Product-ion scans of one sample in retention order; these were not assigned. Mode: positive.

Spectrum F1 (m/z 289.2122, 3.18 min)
Product m/z:
89.064, 102.097, 121.102, 170.154, 171.156, 178.076, 193.134, 211.094, 229.142, 245.069, 250.155, 263.079, 273.115, 289.214
relative abundance:
3, 3, 3, 100, 10, 4, 3, 5, 3, 5, 4, 3, 3, 52

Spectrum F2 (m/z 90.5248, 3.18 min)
Product m/z:
76.513, 79.016, 87.002, 88.023, 90.524
relative abundance:
21, 100, 25, 25, 25

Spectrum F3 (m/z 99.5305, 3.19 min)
Product m/z:
87.650, 90.505, 90.524
relative abundance:
9, 100, 25

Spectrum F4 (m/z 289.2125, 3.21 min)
Product m/z:
135.085, 156.097, 170.152, 208.087, 209.053, 211.091, 211.128, 218.096, 218.149, 223.826, 243.191, 263.082, 283.041, 289.212
relative abundance:
11, 13, 100, 20, 28, 35, 11, 12, 13, 11, 11, 14, 11, 54

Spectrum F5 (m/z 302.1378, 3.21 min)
Product m/z:
116.068, 139.071, 171.105, 184.161, 189.111, 208.086, 209.049, 217.089, 227.059, 245.074, 246.058, 263.074, 267.160, 302.139
relative abundance:
34, 36, 82, 51, 36, 100, 37, 97, 86, 46, 33, 53, 35, 38

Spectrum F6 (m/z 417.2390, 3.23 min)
Product m/z:
89.059, 166.090, 177.111, 188.104, 209.049, 210.114, 221.140, 227.060, 231.102, 232.130, 254.153, 324.098, 415.173, 417.233
relative abundance:
100, 88, 35, 57, 36, 83, 31, 61, 31, 77, 47, 57, 51, 91

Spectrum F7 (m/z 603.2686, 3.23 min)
Product m/z:
133.085, 181.084, 191.043, 227.056, 245.067, 263.077, 279.160, 291.162, 307.187, 316.064, 389.157, 415.164, 425.236, 479.271
relative abundance:
31, 28, 33, 31, 56, 36, 29, 33, 27, 32, 33, 100, 37, 28

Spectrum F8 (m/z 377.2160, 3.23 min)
Product m/z:
97.100, 139.074, 152.071, 165.093, 171.101, 187.070, 189.110, 238.106, 317.172, 320.114, 327.045, 341.820, 342.833, 375.199
relative abundance:
42, 44, 46, 40, 88, 42, 100, 50, 59, 46, 40, 41, 41, 59

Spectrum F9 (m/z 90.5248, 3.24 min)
Product m/z:
78.947, 78.977, 79.018, 88.022
relative abundance:
33, 13, 94, 100

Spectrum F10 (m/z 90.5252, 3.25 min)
Product m/z:
79.017, 88.024, 88.107, 89.002
relative abundance:
91, 100, 16, 30

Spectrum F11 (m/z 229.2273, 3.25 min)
Product m/z:
78.075, 99.079, 125.059, 163.972, 171.107, 184.170, 185.174, 186.976, 199.067, 207.130, 208.080, 210.147, 211.105, 229.226
relative abundance:
5, 4, 4, 4, 4, 77, 12, 4, 5, 4, 5, 4, 6, 100

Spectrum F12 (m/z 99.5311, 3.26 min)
Product m/z:
79.001, 79.016, 88.021, 97.009, 98.012
relative abundance:
100, 78, 78, 76, 71

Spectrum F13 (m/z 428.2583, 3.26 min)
Product m/z:
89.059, 102.067, 124.080, 133.085, 155.097, 164.107, 177.112, 178.121, 197.112, 199.120, 219.124, 221.139, 243.151, 265.162
relative abundance:
53, 39, 23, 91, 44, 24, 100, 19, 14, 52, 21, 63, 29, 17

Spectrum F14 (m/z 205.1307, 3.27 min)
Product m/z:
128.097, 145.068, 147.115, 159.118, 163.084, 164.980, 166.045, 172.106, 178.120, 179.073, 184.073, 189.120, 201.069, 205.131
relative abundance:
6, 5, 6, 5, 6, 6, 7, 7, 12, 6, 10, 7, 6, 100

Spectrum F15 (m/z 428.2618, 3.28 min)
Product m/z:
89.060, 133.084, 177.111, 181.056, 221.144, 248.151, 265.161, 267.100, 309.195, 314.128, 342.063, 384.745, 399.173, 426.056
relative abundance:
33, 100, 75, 34, 61, 28, 26, 27, 32, 26, 25, 22, 24, 23

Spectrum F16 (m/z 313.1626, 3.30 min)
Product m/z:
105.066, 107.051, 128.108, 133.066, 141.133, 165.067, 166.056, 187.062, 203.100, 294.085, 295.192, 311.159, 311.183, 313.163
relative abundance:
7, 12, 5, 17, 6, 8, 6, 5, 6, 6, 5, 9, 10, 100

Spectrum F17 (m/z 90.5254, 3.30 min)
Product m/z:
79.015, 87.939, 88.021, 88.099
relative abundance:
96, 31, 100, 15

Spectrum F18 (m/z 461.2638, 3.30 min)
Product m/z:
89.059, 133.086, 144.077, 166.090, 177.112, 182.063, 188.102, 210.115, 221.135, 232.128, 254.142, 276.158, 288.153, 461.262
relative abundance:
49, 100, 41, 44, 59, 21, 87, 82, 31, 41, 75, 27, 25, 39

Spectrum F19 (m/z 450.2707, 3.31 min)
Product m/z:
89.060, 124.079, 133.086, 155.097, 168.107, 174.083, 177.111, 199.121, 221.137, 285.114, 409.123, 425.880, 439.241, 448.202
relative abundance:
100, 36, 100, 64, 26, 20, 95, 37, 36, 23, 21, 20, 20, 24

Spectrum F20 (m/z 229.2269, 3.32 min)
Product m/z:
96.088, 124.961, 143.972, 156.132, 161.052, 163.947, 170.037, 184.169, 185.175, 186.964, 196.032, 201.063, 220.099, 229.229
relative abundance:
7, 8, 7, 8, 8, 7, 9, 80, 13, 8, 8, 8, 8, 100

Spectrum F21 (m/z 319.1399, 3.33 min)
Product m/z:
129.052, 155.114, 163.112, 173.083, 174.085, 181.055, 191.093, 199.101, 205.128, 213.050, 276.192, 282.207, 283.210, 300.217
relative abundance:
17, 10, 10, 100, 10, 10, 11, 10, 17, 10, 10, 20, 12, 22

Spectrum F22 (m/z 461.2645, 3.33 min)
Product m/z:
89.056, 122.066, 133.087, 166.085, 167.096, 188.100, 210.113, 221.140, 233.081, 237.060, 261.126, 320.189, 400.201, 461.265
relative abundance:
51, 36, 100, 70, 33, 53, 62, 45, 55, 33, 33, 35, 38, 67

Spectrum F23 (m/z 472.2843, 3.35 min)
Product m/z:
80.057, 89.059, 102.070, 133.086, 134.098, 155.097, 177.113, 199.123, 209.019, 221.138, 428.739, 469.272, 470.253, 470.342
relative abundance:
24, 66, 26, 72, 34, 38, 75, 37, 23, 100, 23, 28, 31, 23

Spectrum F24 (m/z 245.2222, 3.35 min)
Product m/z:
115.077, 133.078, 135.970, 147.069, 171.068, 178.116, 182.090, 184.168, 185.176, 205.129, 206.135, 225.090, 232.053, 245.222
relative abundance:
19, 10, 11, 10, 11, 10, 10, 100, 22, 15, 12, 13, 11, 51

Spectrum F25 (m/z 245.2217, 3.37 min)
Product m/z:
115.074, 127.112, 184.170, 185.173, 193.065, 196.030, 201.176, 202.128, 205.132, 213.023, 228.170, 229.145, 233.091, 245.222
relative abundance:
29, 12, 100, 16, 10, 13, 10, 11, 29, 11, 11, 31, 11, 61

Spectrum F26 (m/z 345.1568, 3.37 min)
Product m/z:
95.048, 145.049, 155.069, 173.077, 175.082, 226.026, 228.125, 267.084, 273.165, 280.229, 308.216, 327.239, 343.203, 345.160
relative abundance:
25, 24, 32, 23, 25, 32, 25, 24, 57, 26, 25, 25, 26, 100

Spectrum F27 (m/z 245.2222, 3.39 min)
Product m/z:
111.042, 129.059, 147.115, 159.066, 166.125, 183.086, 184.170, 185.172, 194.922, 196.130, 201.066, 211.133, 226.111, 245.223
relative abundance:
6, 8, 6, 7, 11, 7, 100, 11, 7, 7, 6, 7, 8, 83

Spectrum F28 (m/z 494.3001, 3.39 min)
Product m/z:
89.061, 133.086, 152.115, 177.113, 178.124, 185.084, 199.130, 213.088, 221.139, 243.152, 265.164, 313.084, 416.255, 450.275
relative abundance:
78, 100, 18, 85, 21, 22, 31, 17, 94, 26, 35, 17, 17, 17

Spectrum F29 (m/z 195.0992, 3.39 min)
Product m/z:
113.944, 125.969, 131.086, 135.053, 136.079, 149.026, 154.978, 159.066, 162.085, 173.071, 174.059, 195.099
relative abundance:
21, 30, 22, 28, 20, 22, 29, 5, 26, 25, 31, 100

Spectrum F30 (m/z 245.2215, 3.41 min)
Product m/z:
119.085, 127.113, 134.097, 170.970, 184.170, 186.056, 188.114, 195.075, 199.042, 210.166, 217.107, 222.037, 228.167, 245.223
relative abundance:
12, 12, 13, 12, 100, 12, 13, 13, 14, 14, 16, 14, 13, 87

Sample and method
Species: Homo sapiens
MS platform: maXis
Time: 4 months after first collection (Time2)
Method: maXis Impact, ESI positive
Extract: ethanol-water (1:1)
Material: phone surface swab
Dataset: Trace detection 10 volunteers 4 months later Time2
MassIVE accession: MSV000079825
